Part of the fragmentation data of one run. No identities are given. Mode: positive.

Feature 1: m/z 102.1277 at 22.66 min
57.045 1
57.070 1
58.065 15
61.040 2
72.081 5
74.097 22
102.127 100

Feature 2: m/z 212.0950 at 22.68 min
53.002 1
58.065 15
59.049 2
72.081 12
88.076 3
90.092 9
123.011 13
141.021 1
168.068 4
212.096 100

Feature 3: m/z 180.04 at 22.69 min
56.965 100
97.991 9
105.034 10
116.001 10

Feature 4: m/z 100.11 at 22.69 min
55.054 33
57.057 3
72.081 34
83.085 11
100.112 100

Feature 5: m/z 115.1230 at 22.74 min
55.055 35
57.058 7
72.081 100
74.097 19
98.096 4
115.124 4

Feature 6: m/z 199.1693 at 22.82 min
53.002 10
55.054 15
69.070 100
83.085 4
111.117 65

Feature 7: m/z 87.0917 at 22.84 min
53.039 13
58.066 6
70.065 100
87.092 15

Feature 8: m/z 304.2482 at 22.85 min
53.003 6
55.054 13
69.070 77
72.081 4
74.097 23
83.085 4
111.116 100
199.169 22
212.096 16
287.220 4

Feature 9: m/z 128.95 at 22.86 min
62.982 40
70.065 8
83.060 9
88.075 14
128.953 100

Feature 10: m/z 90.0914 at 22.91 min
55.054 7
70.065 11
72.081 100
90.091 44

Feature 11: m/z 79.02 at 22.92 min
52.019 4
61.011 22
62.018 10
63.998 85
79.021 100

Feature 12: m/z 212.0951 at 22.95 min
53.002 1
58.065 14
59.049 3
72.081 11
88.076 4
90.092 9
123.011 14
141.021 2
168.068 5
212.096 100

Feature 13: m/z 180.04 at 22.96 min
56.965 100
97.991 11
116.002 18

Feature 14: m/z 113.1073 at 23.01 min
58.065 11
70.065 100
72.081 16
74.097 53
79.055 4
81.057 6
95.060 6
96.081 54
111.117 6
113.107 42

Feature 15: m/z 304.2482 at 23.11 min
53.002 4
55.054 11
69.070 72
111.116 100
199.169 13

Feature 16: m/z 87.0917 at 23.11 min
53.039 13
58.065 6
70.065 100
87.092 18

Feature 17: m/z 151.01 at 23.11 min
56.071 5
64.927 64
75.096 4
89.060 11
127.996 100
151.011 11

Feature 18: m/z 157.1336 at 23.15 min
56.965 3
58.066 4
70.065 59
72.081 11
88.075 5
96.081 27
113.107 100
114.091 21
114.111 3
157.134 8

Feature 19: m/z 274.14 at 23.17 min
52.966 3
115.054 4
157.065 17
173.058 5
185.060 20
187.075 6
274.143 100

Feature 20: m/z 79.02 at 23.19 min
52.019 14
61.011 25
62.018 6
63.998 100
79.021 99

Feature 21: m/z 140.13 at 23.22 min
66.924 6
98.984 12
112.024 6
112.095 14
126.098 7
140.126 100

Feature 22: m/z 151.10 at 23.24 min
55.894 3
64.927 51
78.013 4
88.010 4
89.060 8
100.975 4
123.965 4
127.996 100

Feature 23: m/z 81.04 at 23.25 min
53.998 33
54.034 100

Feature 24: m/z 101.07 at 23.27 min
59.061 100
60.045 16
69.078 7
73.084 8

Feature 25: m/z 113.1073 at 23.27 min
58.065 9
70.065 100
72.081 16
74.097 43
81.057 4
95.060 7
96.081 50
111.092 4
113.107 48

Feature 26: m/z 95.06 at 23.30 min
53.998 100
54.034 43
78.076 3
95.060 40

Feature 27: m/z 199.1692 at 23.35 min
53.002 8
55.054 19
69.070 100
111.116 57

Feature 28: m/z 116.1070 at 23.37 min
55.054 9
56.058 8
70.065 12
72.081 100
73.084 21
75.100 6
98.096 17
116.107 10

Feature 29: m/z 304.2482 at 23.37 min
53.003 7
55.054 12
69.070 80
111.117 100
199.169 12

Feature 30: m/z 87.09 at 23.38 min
53.039 11
58.065 7
70.065 100
87.091 19

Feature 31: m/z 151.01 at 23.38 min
64.928 46
81.045 4
89.060 7
123.965 4
127.996 100
136.171 3
151.012 18

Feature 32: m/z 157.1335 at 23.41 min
56.965 3
58.065 9
70.065 51
72.081 12
88.075 7
96.081 22
113.107 100
114.091 19
157.134 10

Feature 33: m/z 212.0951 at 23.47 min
53.002 2
58.065 14
59.049 2
72.081 13
88.076 4
90.092 9
123.011 13
141.021 1
168.068 4
212.096 100

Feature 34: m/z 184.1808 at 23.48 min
58.066 7
70.065 33
72.081 89
96.081 26
97.076 5
98.096 33
113.107 100
139.123 10
141.139 17
184.180 10

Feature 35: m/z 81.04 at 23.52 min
53.998 32
54.034 100

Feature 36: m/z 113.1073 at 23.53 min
53.039 3
56.050 3
58.066 10
70.065 100
72.081 6
95.060 7
96.081 59
113.107 33

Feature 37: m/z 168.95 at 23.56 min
51.912 4
62.982 7
84.984 5
86.084 6
98.096 10
125.108 31
128.953 100
129.941 6
136.163 6
140.131 9

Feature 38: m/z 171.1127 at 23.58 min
55.054 9
57.057 11
72.044 23
72.081 10
84.081 10
89.071 12
100.112 20
111.092 10
125.108 100
171.113 90

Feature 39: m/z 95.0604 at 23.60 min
53.998 100
54.034 47
68.050 4
95.060 37

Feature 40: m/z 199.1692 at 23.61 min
53.003 6
55.054 13
57.070 3
69.070 100
111.116 71
158.153 4
194.163 3

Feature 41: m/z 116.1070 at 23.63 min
55.054 9
56.058 8
70.065 13
72.081 100
73.084 17
75.100 4
81.070 3
98.096 18
116.106 11

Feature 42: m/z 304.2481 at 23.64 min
53.002 7
55.054 12
69.070 81
111.117 100
199.169 11

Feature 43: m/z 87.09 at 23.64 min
53.039 11
58.065 8
70.065 100
87.092 25

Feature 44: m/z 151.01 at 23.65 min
64.927 43
123.965 6
127.996 100
151.011 17

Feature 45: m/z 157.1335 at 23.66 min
58.065 6
70.065 47
72.081 10
88.075 3
96.081 22
113.107 100
114.091 17
157.134 10

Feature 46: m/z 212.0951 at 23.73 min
53.002 2
58.065 15
59.050 3
70.065 2
72.081 10
88.076 4
90.091 8
123.011 12
168.068 4
212.096 100

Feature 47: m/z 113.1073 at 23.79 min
53.039 3
58.065 11
70.065 100
72.081 7
81.057 3
95.060 10
96.081 52
113.107 32

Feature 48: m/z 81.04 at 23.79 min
53.998 29
54.034 100

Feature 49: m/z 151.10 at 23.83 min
64.928 44
89.060 5
123.965 6
127.996 100

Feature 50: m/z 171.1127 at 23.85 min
55.054 10
57.057 11
72.045 21
84.081 7
89.071 11
100.112 14
108.081 9
111.092 4
125.108 100
171.113 80

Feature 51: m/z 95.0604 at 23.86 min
53.998 100
54.034 67
68.050 3
95.060 38

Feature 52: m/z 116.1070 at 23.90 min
55.054 6
56.058 6
70.065 12
72.081 100
73.084 16
75.100 3
98.096 23
116.107 13

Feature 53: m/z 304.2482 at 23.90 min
53.002 5
55.054 11
69.070 81
111.117 100
199.169 10

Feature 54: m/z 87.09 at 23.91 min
53.039 7
70.065 100
87.092 20

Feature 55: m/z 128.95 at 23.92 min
62.982 31
70.065 21
88.075 30
105.131 5
128.953 100

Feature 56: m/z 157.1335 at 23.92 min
58.066 7
70.065 43
72.081 9
88.075 3
96.081 23
113.107 100
114.091 18
157.134 13

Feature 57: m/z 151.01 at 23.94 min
64.928 52
81.045 4
89.060 3
123.965 7
127.996 100
144.005 3
151.011 14

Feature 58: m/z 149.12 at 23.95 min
59.049 3
62.929 47
73.065 11
121.967 8
125.998 100

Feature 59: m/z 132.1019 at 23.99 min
70.065 56
72.080 26
84.080 4
88.075 100
114.091 24
132.103 23

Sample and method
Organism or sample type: Homo sapiens
Instrument: Q Exactive
Study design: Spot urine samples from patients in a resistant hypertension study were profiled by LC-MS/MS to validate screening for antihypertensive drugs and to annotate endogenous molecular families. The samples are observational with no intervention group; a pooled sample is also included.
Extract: chloroform/methanol/water (1:3:1)
Material: urine
Method: pHILIC, Q Exactive, positive mode MS/MS
Clinical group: resistant hypertension patients
Smoking: ExSmoker
Study: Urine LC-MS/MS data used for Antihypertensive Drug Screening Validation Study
